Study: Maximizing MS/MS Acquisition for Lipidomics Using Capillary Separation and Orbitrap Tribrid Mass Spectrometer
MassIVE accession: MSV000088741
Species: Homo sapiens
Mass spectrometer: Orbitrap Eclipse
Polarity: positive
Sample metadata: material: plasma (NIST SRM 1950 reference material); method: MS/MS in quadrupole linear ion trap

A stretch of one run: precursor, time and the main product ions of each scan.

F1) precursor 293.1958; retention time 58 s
mz,intensity
56.9960,47
58.8990,11
71.0171,11
87.0190,36
88.8770,10
101.0321,100
102.0631,40
109.0391,11
132.9340,25
135.0770,10
149.0780,12
156.9980,30
161.0750,50
171.1351,52
176.0181,11
181.9491,18
194.0540,12
197.9181,12
203.0041,57
217.8760,13
221.1100,51
233.8791,21
238.0791,60
239.9390,12
248.1500,23
259.0920,15
275.8560,14
276.2260,45

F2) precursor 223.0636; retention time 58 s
mz,intensity
54.9351,100
56.9451,4
68.9520,4
79.0151,11
81.0380,31
95.1020,3
99.0630,3
105.0281,27
109.0220,3
147.0081,5
209.0350,5

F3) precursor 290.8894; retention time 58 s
mz,intensity
56.9290,64
58.9630,17
64.9570,11
73.0040,11
85.0971,16
88.9371,17
95.0321,11
97.0240,11
104.9970,25
108.9590,24
120.9820,100
124.9020,11
134.9820,16
136.0470,13
139.0051,18
147.1400,17
161.0960,23
197.1490,20
200.9480,11
211.2030,17
215.1620,13
218.8310,27
227.0840,16
245.0660,31
255.1070,12
262.9200,11
273.0361,15
277.0561,13

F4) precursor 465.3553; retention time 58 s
mz,intensity
72.9901,16
74.0760,10
74.9830,9
90.8861,25
108.0291,15
149.1400,16
150.1111,11
165.1361,8
166.9920,10
189.1210,8
190.2050,7
227.1031,8
277.9280,8
302.8201,10
312.2560,9
342.7860,14
343.8850,13
353.1811,11
359.9400,24
360.8090,17
361.1600,33
361.9290,100
405.2971,16
430.3150,13
431.8350,30
432.1680,58
447.0670,10
448.1290,22

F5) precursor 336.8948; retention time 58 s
mz,intensity
58.9200,43
87.1100,100
89.1031,38
120.9830,25
126.9910,25
144.8861,41
149.0441,33
150.9791,21
160.9780,56
163.0550,25
173.0170,32
178.9130,26
179.2210,27
207.9080,26
210.2331,41
216.9120,29
219.0460,29
225.2410,35
246.9540,25
268.8761,35
273.1100,56
274.3330,21
275.2090,41
290.9380,25
294.8490,25
308.9980,31
319.1121,50
327.4010,23

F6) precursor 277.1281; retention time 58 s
mz,intensity
57.0590,28
60.0360,100
79.0060,6
81.9580,7
88.9210,7
100.9771,7
109.9110,5
119.9620,5
121.0680,7
123.1600,11
132.1150,6
145.0680,5
149.1781,10
152.1081,7
157.8720,18
159.0590,6
160.0160,8
176.9760,10
206.2020,8
219.1890,8
221.1020,10
222.0120,18
224.0551,6
233.0020,6
235.1050,15
236.0961,49
250.1150,10
260.0680,16

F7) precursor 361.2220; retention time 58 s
mz,intensity
71.0361,27
72.9750,33
80.9741,22
83.0830,34
85.0591,22
91.0210,29
95.0101,29
98.9270,33
100.1011,23
101.0510,23
109.0290,28
128.9220,97
135.1800,26
137.1500,32
162.9720,33
185.0461,100
201.0961,38
209.2230,22
214.1530,23
238.1340,23
245.0460,28
249.1990,24
254.2490,27
263.0651,31
270.8570,28
315.0320,22
325.2601,75
343.1520,32

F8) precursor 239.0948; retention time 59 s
mz,intensity
54.9771,9
56.9340,20
70.9780,6
71.9941,5
72.9820,39
73.9740,11
82.0821,7
83.0960,10
88.9840,7
91.0240,35
92.0400,23
95.9940,10
96.9470,6
105.1420,15
117.0191,6
123.0930,11
123.9940,7
125.1491,9
134.1340,10
149.8880,8
157.9060,11
164.0901,8
165.8280,5
170.1170,7
212.0880,19
214.0281,6
222.0080,100
223.1120,7

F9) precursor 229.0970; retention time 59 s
mz,intensity
54.9891,20
57.0361,15
59.9261,4
66.9570,7
68.9850,28
70.9730,4
80.9870,14
83.0160,16
85.0070,5
88.0141,4
93.0650,10
95.0470,21
99.0360,5
100.0510,62
100.9680,7
105.0320,9
107.9741,100
109.1100,13
114.0140,14
115.0970,14
120.9890,4
123.1280,6
141.9690,4
151.0340,12
158.9910,6
173.0271,5
183.1231,5
211.1971,5

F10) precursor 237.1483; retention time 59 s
mz,intensity
56.9841,84
58.9760,82
69.0520,57
81.0180,51
93.0311,34
95.0670,82
95.9481,31
105.0680,38
107.1440,49
109.1430,70
110.9960,36
121.0800,45
124.9301,26
134.8750,35
137.0590,34
141.0360,35
141.9841,40
144.9590,31
149.0400,29
158.9960,48
161.0920,37
163.1601,52
179.0590,43
181.0070,39
191.0530,50
201.1010,35
219.1470,80
219.9691,100

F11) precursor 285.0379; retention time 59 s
mz,intensity
54.9220,20
56.9230,36
67.0560,18
69.0670,9
71.0291,13
80.9551,11
95.0710,14
98.9830,49
109.0710,21
111.1240,9
118.9351,10
124.9880,14
137.1171,9
142.0180,15
143.1110,21
143.8600,11
145.0720,11
159.9961,41
161.0480,23
162.8920,14
207.1470,13
212.9100,10
222.9111,10
225.0200,13
267.0180,13
268.9500,100
270.9030,28
271.2621,14

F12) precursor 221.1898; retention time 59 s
mz,intensity
56.9771,3
72.9970,100
74.9031,4
77.0300,2
91.0520,98
93.0390,2
95.0610,13
105.0090,4
137.0260,3
143.0240,4
161.0721,3
179.0970,2
207.1120,4

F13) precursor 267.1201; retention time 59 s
mz,intensity
56.9711,61
66.9440,18
68.9601,29
83.0551,22
85.0341,40
93.1140,13
95.0910,59
97.0900,44
99.0140,100
105.1200,22
107.1340,18
109.0520,45
111.0470,20
121.1141,14
123.0981,52
133.1091,27
137.1821,32
146.9830,28
149.1121,16
151.0190,25
161.0460,25
167.1000,13
171.0071,16
177.0711,15
212.9931,29
231.0870,32
244.0991,17
249.0130,38

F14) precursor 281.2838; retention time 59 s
mz,intensity
54.9850,11
57.0220,46
72.9591,83
81.0310,19
83.0041,12
85.1160,18
89.0021,11
91.0910,55
95.1091,19
97.0521,17
99.0480,9
108.9341,32
121.0221,12
123.1281,10
125.0550,8
129.0190,9
134.8450,13
136.8660,10
148.9820,25
149.9290,24
150.9930,47
165.0170,9
225.0821,17
245.1820,18
263.1960,33
264.8850,61
265.2930,13
266.9720,100

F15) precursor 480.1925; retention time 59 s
mz,intensity
149.0671,16
149.9420,12
167.0570,10
168.8240,21
223.1490,53
224.8820,27
225.2590,16
227.0021,26
227.9300,12
229.0921,31
239.1410,40
240.0070,10
241.1030,83
259.1651,18
297.1750,46
298.2010,13
299.1120,100
300.8511,14
301.9300,27
303.0991,37
313.8881,26
356.7740,13
372.9800,39
376.6640,10
388.8921,13
405.7270,19
445.1290,16
450.7840,10

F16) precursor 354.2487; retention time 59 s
mz,intensity
57.0031,39
58.9330,60
69.0151,7
70.9230,8
82.9910,20
86.9780,100
87.9570,18
98.8940,22
101.1121,15
103.1100,25
111.1510,11
145.0150,17
154.9611,7
181.1360,9
195.1290,8
208.8840,9
218.8720,17
224.8561,22
248.1511,8
265.2310,8
282.3240,8
283.1680,22
319.1170,8
320.0821,9
336.2200,16
336.6540,10
336.9900,27
337.4151,9

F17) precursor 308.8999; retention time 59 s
mz,intensity
57.0121,10
58.9520,100
70.9181,3
101.9950,3
106.8600,2
111.0381,3
113.0040,3
115.0131,3
116.9741,9
123.0380,14
125.0310,2
147.0270,3
171.1190,2
213.1330,3
220.0391,2
231.2760,2
233.0291,2
234.8971,2
236.7670,2
249.0690,5
273.0141,3
280.7100,2
290.9410,4

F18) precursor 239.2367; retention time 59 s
mz,intensity
57.0020,14
68.9300,3
71.0161,4
73.0380,29
80.9960,5
83.0201,3
88.9670,17
91.0881,48
95.0270,6
97.0480,3
104.9891,20
109.1250,8
119.1130,6
120.9950,4
123.0611,17
133.0250,7
137.1621,4
149.0210,4
155.0250,4
161.0941,3
163.0651,7
164.9450,4
167.0331,4
174.9150,4
179.0150,7
183.0720,4
221.0490,100
221.8670,3

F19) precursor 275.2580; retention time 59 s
mz,intensity
57.0531,64
67.0460,27
70.9060,56
90.9880,20
92.9260,47
105.1460,50
106.9131,43
107.8691,18
108.9050,17
111.0890,28
120.9690,26
123.0551,46
130.9040,17
133.0070,25
134.9271,30
137.0380,23
145.0921,47
146.9561,34
173.1230,47
189.0391,24
199.0260,25
201.1050,79
215.2401,17
217.0271,27
229.2561,30
231.1230,28
233.1260,17
257.2581,100

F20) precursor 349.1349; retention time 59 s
mz,intensity
56.9460,24
58.9881,14
68.9681,11
71.1021,12
95.9760,12
98.9811,11
100.0101,7
107.0421,13
112.9681,8
116.0780,9
118.9911,12
121.0570,9
124.9801,12
147.0361,100
149.0860,25
188.9961,12
200.8050,9
210.1940,9
218.7990,7
229.0290,54
233.0130,10
261.0201,14
267.0420,11
274.8420,7
276.9420,7
289.1690,8
321.1400,11
331.0921,12

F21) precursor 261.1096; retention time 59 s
mz,intensity
56.9910,76
68.9500,31
70.9240,38
94.9700,20
107.1150,18
108.9160,22
121.0300,24
123.1061,19
132.9570,27
143.1840,24
148.9461,100
154.9711,32
158.8971,41
159.8430,30
160.9400,17
162.0280,17
169.1451,17
174.7980,27
190.9931,19
201.0650,32
202.9760,33
215.1021,16
215.8730,28
218.8540,26
226.0771,22
233.9951,17
243.2110,55
243.9270,17

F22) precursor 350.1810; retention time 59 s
mz,intensity
56.9920,37
82.9950,22
85.9570,18
88.9720,17
98.9840,82
113.1000,30
128.9790,17
132.9980,32
142.0690,18
147.0181,91
147.9910,34
148.8760,34
153.1910,20
161.0331,16
171.0171,100
186.8050,17
194.0901,15
209.0330,69
218.0791,20
219.1130,19
220.0670,31
230.0861,47
233.1050,28
237.0121,21
267.0550,20
332.3371,19
333.3510,26
334.3920,15

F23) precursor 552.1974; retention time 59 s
mz,intensity
72.9860,14
90.9540,7
148.9030,29
150.0290,10
150.9981,11
166.9880,22
169.0591,8
221.0710,65
222.0690,28
223.0820,52
225.0610,51
226.1350,12
227.0200,36
239.0950,100
240.0670,32
241.0390,73
282.9611,7
295.1161,25
296.2320,13
297.1291,29
299.1270,39
300.0480,31
301.0610,32
355.1121,15
356.9430,8
357.2851,9
369.0320,12
371.1241,53

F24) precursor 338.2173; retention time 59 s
mz,intensity
58.9910,19
83.0410,15
85.0660,9
86.9520,26
96.9461,14
101.0970,100
135.0091,19
151.1200,10
164.1030,7
164.9601,7
177.0940,11
187.1701,7
195.9840,12
206.7930,7
229.2130,7
233.2591,7
233.9250,12
235.2060,8
256.1740,15
256.7350,7
259.1691,8
274.0500,8
274.6930,9
282.0560,8
285.3050,8
302.2820,7
310.0330,11
320.2030,13

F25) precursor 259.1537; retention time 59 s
mz,intensity
54.9070,33
57.0020,50
82.9850,23
85.8990,39
95.0780,54
99.0850,49
101.1031,45
109.1391,28
111.0051,64
121.1240,28
123.1091,31
128.9310,89
130.9900,23
135.1410,21
143.0230,31
147.0970,34
159.1030,41
161.0701,22
168.8680,23
174.8480,37
175.1880,27
182.9890,22
185.0780,23
198.9740,23
213.0510,62
215.0281,100
217.1090,39
241.2240,41

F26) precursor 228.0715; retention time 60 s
mz,intensity
54.9981,100
56.0120,45
57.0030,20
57.9291,3
59.9380,16
66.9740,5
68.8841,7
69.9760,4
70.9370,11
72.9300,13
73.9890,11
83.1100,53
84.0891,41
85.0221,6
88.0331,18
95.1050,15
97.0910,8
104.9420,5
108.9100,3
110.9970,4
122.9350,3
142.9640,4
148.9930,3
165.0021,5
174.9990,4
185.1111,6
186.0241,3
199.9250,15

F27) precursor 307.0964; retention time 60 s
mz,intensity
56.9801,43
59.0000,75
72.9950,20
75.1070,12
80.9550,24
84.9651,14
98.9390,21
100.0140,11
101.1130,100
101.9371,12
115.0230,33
116.8551,12
120.8891,52
148.8570,11
149.1601,13
150.1570,21
157.0720,20
159.1230,20
171.0040,39
177.0640,19
198.9041,13
212.8481,10
213.8950,15
237.0670,11
248.8590,28
263.9850,12
290.0610,13
291.1190,11

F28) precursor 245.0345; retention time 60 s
mz,intensity
54.9110,69
55.9270,19
56.9340,13
66.9190,15
69.0250,19
81.0890,25
83.0950,43
84.0100,32
85.0501,13
86.0530,15
99.1010,50
122.9090,17
135.1620,12
142.9631,12
144.9131,74
149.1001,15
160.8911,60
162.8780,100
171.0231,22
185.1160,17
189.0340,28
199.1350,17
203.0431,15
204.0620,84
216.9531,70
219.0120,38
222.0880,67
227.0050,40

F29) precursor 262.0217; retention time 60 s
mz,intensity
54.9400,28
56.8950,38
69.0680,28
83.0900,22
87.9760,20
94.9950,16
99.1150,100
107.0960,11
109.0320,21
110.0400,18
113.1001,14
114.0940,12
116.0050,11
118.9980,14
125.0291,11
135.0581,14
143.1091,17
144.1301,16
158.0050,14
160.0810,29
187.0640,12
191.0801,14
216.1511,34
217.0520,12
219.9130,21
221.9941,16
234.0690,23
244.0300,51

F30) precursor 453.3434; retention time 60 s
mz,intensity
58.9790,24
68.9620,18
124.9631,32
138.8610,17
192.9661,18
214.9741,29
227.2690,49
246.8490,32
251.8640,21
255.0150,33
259.2161,21
269.1100,46
293.9240,45
314.1660,17
338.3661,26
343.7780,29
346.8961,19
351.2570,17
359.9320,30
384.0760,30
391.2060,26
391.7161,34
397.2671,37
411.1070,21
419.8990,44
422.2010,30
435.4341,100
436.0500,36

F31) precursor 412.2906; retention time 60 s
mz,intensity
56.9731,24
59.0070,99
80.9290,27
82.8800,25
85.0521,32
86.9780,86
114.9950,23
148.9530,27
187.0420,34
209.2470,25
221.0001,27
225.8430,36
242.1771,29
267.1900,35
268.0970,29
277.2020,23
278.9550,24
279.8240,24
282.1170,25
284.9431,49
325.2050,31
328.0341,36
336.2761,33
340.2081,100
354.1130,23
363.9111,29
370.3140,36
383.9060,24

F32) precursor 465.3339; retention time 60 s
mz,intensity
72.9070,9
82.9641,9
91.0151,22
92.1270,13
97.0461,7
120.1180,8
148.9960,8
150.0050,11
169.0630,8
222.9780,11
223.9100,9
243.8891,8
300.9680,10
342.7890,9
343.8391,10
344.1500,15
344.8280,14
359.3980,8
359.9451,24
360.3541,9
360.9470,60
362.0280,100
363.0830,8
429.3320,7
430.2261,27
432.0190,41
432.3850,22
448.2640,9

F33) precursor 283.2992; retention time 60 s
mz,intensity
54.9621,11
88.0930,44
142.0750,100

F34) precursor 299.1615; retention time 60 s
mz,intensity
54.9110,21
56.9971,35
71.0640,11
73.0380,7
80.9370,8
82.8900,9
85.0340,13
93.0710,6
95.0151,7
96.9991,6
101.1330,6
123.1440,5
159.1051,4
162.9590,8
165.0000,5
175.1571,5
184.8570,7
199.1200,5
225.2150,5
227.0120,15
229.0741,8
245.1911,5
253.0451,6
265.1801,8
270.9980,7
281.0320,100
283.0291,45
285.0331,8

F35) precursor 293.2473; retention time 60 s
mz,intensity
54.9451,3
56.9590,7
58.9670,11
70.9640,3
95.0850,7
97.0800,3
99.0360,3
101.1021,100
121.0941,4
123.0340,10
142.8720,2
148.9350,18
151.0170,2
153.1110,3
159.0590,3
162.9631,3
168.8150,3
177.1640,3
181.0910,3
193.1370,4
201.0570,3
219.0711,2
229.1160,4
233.1050,4
237.1210,3
242.9310,2
265.0540,3
293.2490,44

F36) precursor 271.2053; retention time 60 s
mz,intensity
54.9340,21
66.9720,13
68.9740,17
70.9590,9
81.0170,11
83.0111,9
85.0540,22
88.0811,20
95.1221,20
99.1260,33
107.1320,11
109.0401,26
118.9630,8
123.0780,16
130.1060,18
133.0920,13
135.1191,11
136.9031,9
142.1550,33
144.9861,18
146.9571,9
148.9110,10
152.8560,9
169.0761,11
172.9681,9
197.1820,12
228.9730,100
242.9401,9

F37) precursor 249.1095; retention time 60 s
mz,intensity
42.9150,12
57.0131,48
58.9670,43
83.0340,13
85.9851,9
94.9690,23
97.0431,15
102.9470,7
105.0800,23
109.0011,9
118.0411,55
121.0980,8
133.0561,26
135.0000,10
137.1580,10
145.0290,8
147.1101,14
149.0230,10
149.9181,10
160.0921,18
161.0440,100
175.0630,16
189.0800,20
191.1581,13
193.0611,71
203.0520,11
231.0170,20
232.1651,9

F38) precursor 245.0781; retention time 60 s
mz,intensity
55.0120,51
56.9420,28
69.0040,21
71.0081,17
73.0070,21
81.0730,19
83.0370,57
97.1341,18
99.0690,78
109.1490,32
119.0820,24
127.0251,14
133.0401,17
142.9541,23
145.0530,73
161.0550,74
162.9380,100
169.0350,13
170.9371,17
185.0891,16
189.2001,19
198.9530,16
204.1740,56
214.9351,15
217.0410,82
221.8090,48
222.1180,44
227.0751,14

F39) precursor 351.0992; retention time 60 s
mz,intensity
58.9471,10
64.9830,11
97.0540,7
101.0201,100
101.9311,5
109.0460,9
114.9251,9
122.9720,6
133.1150,9
141.0690,5
147.0491,6
160.8760,7
168.9110,6
184.8550,6
189.0140,8
207.0111,5
227.8940,16
230.1330,7
230.9540,10
241.0720,6
245.1290,6
248.9381,7
251.2720,6
277.1100,6
290.9580,6
315.2321,9
333.2031,17
336.2650,7

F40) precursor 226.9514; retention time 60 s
mz,intensity
54.9531,100
56.9920,4
68.9390,3
72.9520,19
81.0540,2
83.0350,56
90.9760,2
95.0840,5
97.0320,3
107.0650,3
109.0890,3
111.0010,2
121.0450,3
123.1400,6
135.0640,3
149.0160,2
209.0840,11

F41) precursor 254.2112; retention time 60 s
mz,intensity
54.9881,42
56.9570,71
57.8970,43
68.9630,43
71.0660,37
84.1201,27
87.0690,35
91.0271,26
93.0021,74
95.0180,36
105.0300,25
111.8991,30
112.9960,24
138.0280,46
141.9610,59
145.0970,66
160.9921,78
165.0561,27
180.1120,27
191.0231,70
193.8551,24
196.1181,38
197.1910,34
198.0910,100
208.8030,30
226.1330,35
235.9230,90
236.2430,71

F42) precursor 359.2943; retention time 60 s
mz,intensity
54.9090,7
56.9670,6
69.0450,3
71.0891,3
73.0040,7
81.0860,4
90.9410,7
95.0651,3
98.9860,100
100.0230,40
134.9990,3
171.0460,4
174.9941,4
177.1800,8
207.1180,3
220.9421,2
238.0530,13
269.2310,2
270.1140,14
285.1680,3
287.0510,3
313.1350,2
323.3600,3
324.9640,5
340.9741,6

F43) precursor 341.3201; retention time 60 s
mz,intensity
56.9710,4
71.0820,7
72.9851,63
75.0010,3
81.0581,5
91.0130,64
95.0731,4
97.0700,2
99.0130,100
103.0061,3
109.0870,2
112.9951,4
117.0600,3
121.1370,3
134.8910,3
141.1760,4
147.0660,3
171.1400,2
189.1461,3
215.1301,3
225.0561,4
229.0420,2
245.1840,3
250.2460,2
323.3070,7
324.9110,21

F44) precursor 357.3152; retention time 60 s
mz,intensity
67.0410,7
73.0080,90
74.9590,16
83.0080,11
85.0151,6
90.9661,50
93.0090,22
98.9840,9
106.9721,7
108.9980,6
111.0440,16
114.8570,9
121.0340,7
150.8761,7
160.0330,5
161.0761,6
171.1671,6
189.0700,5
221.2780,6
227.0511,8
240.8991,6
242.0280,6
268.8990,10
269.2160,7
283.2800,10
285.1280,10
287.0390,100
339.2720,25

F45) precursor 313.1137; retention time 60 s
mz,intensity
56.9300,27
68.9880,17
71.0700,29
72.9260,18
80.9810,23
82.0430,8
91.0590,82
92.0451,47
93.0540,25
94.9841,13
97.0750,20
105.0901,8
110.9630,15
121.1340,42
139.0801,84
149.0430,66
149.9691,25
150.9030,16
156.9230,8
159.0511,8
185.0770,30
187.0250,8
203.0780,100
225.0560,36
226.0710,31
226.9730,33
243.1660,9
297.3541,8

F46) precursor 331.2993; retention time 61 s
mz,intensity
54.9241,7
57.0451,4
68.8870,3
70.9701,4
91.9391,5
98.9831,100
100.9980,7
108.0650,47
116.9570,6
148.9950,6
149.8410,5
158.7980,4
163.1850,4
176.9350,6
186.9891,4
203.0390,9
215.1760,3
223.0841,4
224.0790,8
229.0490,19
231.1181,5
234.9270,4
238.1201,10
240.8730,7
257.2851,4
258.8291,4
271.0420,20
313.2590,5

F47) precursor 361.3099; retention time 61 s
mz,intensity
56.9490,18
69.0611,19
70.9260,12
90.9970,14
104.9711,26
115.0870,18
122.9460,18
128.8780,100
135.1361,37
136.9851,13
142.9671,18
147.1390,14
149.0730,14
156.9170,17
163.0480,35
164.1180,35
170.0541,12
173.0991,16
175.0280,15
177.1630,30
185.0831,59
187.0731,15
189.0660,12
269.1651,17
289.1810,18
325.2220,16
333.1360,29
343.2150,36

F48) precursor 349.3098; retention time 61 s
mz,intensity
58.9210,6
69.9501,5
81.1000,7
83.0710,5
100.1200,14
114.0221,5
119.0130,7
147.0211,100
148.9801,38
156.0721,4
159.2051,5
166.9590,5
189.2271,5
201.1220,7
210.1350,5
223.0461,4
228.9071,24
238.1150,5
238.8191,4
240.2251,5
241.0341,8
260.1060,4
270.9570,6
281.1360,5
285.1041,9
291.3210,5
330.8480,6
331.2460,11

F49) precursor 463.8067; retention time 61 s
mz,intensity
73.0350,46
81.1150,23
91.0410,39
91.9400,24
169.1050,25
172.9491,18
262.2480,26
334.7380,38
343.9130,53
360.8910,95
361.2000,37
361.9531,92
362.8180,21
385.4240,26
396.9971,51
400.7501,20
407.7650,36
408.4400,25
408.9390,78
419.0900,41
426.3910,26
426.8420,30
430.0650,24
431.9671,100
432.4131,25
444.8371,22
447.4061,25
447.9210,22

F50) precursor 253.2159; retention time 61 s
mz,intensity
56.9870,100
66.9960,14
69.0800,51
70.9811,32
83.0560,53
85.0360,26
93.0351,21
95.0940,39
97.1230,40
99.0180,33
107.1480,16
109.0960,24
111.1261,17
121.0280,35
123.1140,15
135.1351,31
139.0600,15
141.9661,16
148.9500,26
158.9811,16
180.9300,15
195.1400,23
199.0210,18
208.8090,14
211.0141,21
212.9790,23
227.2791,20
236.8680,28

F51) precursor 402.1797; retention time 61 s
mz,intensity
73.0380,24
74.0250,4
91.0640,16
92.0751,5
99.0201,77
99.9880,25
129.0180,4
149.0311,24
150.0360,15
166.9590,18
168.0130,16
171.1030,10
185.0560,7
221.0580,49
222.1111,61
225.0461,86
226.0721,100
226.9590,14
228.1070,17
239.1020,45
240.0090,78
281.9680,16
295.0580,24
296.0891,94
299.1251,23
299.9800,46
313.0591,9
314.0930,31
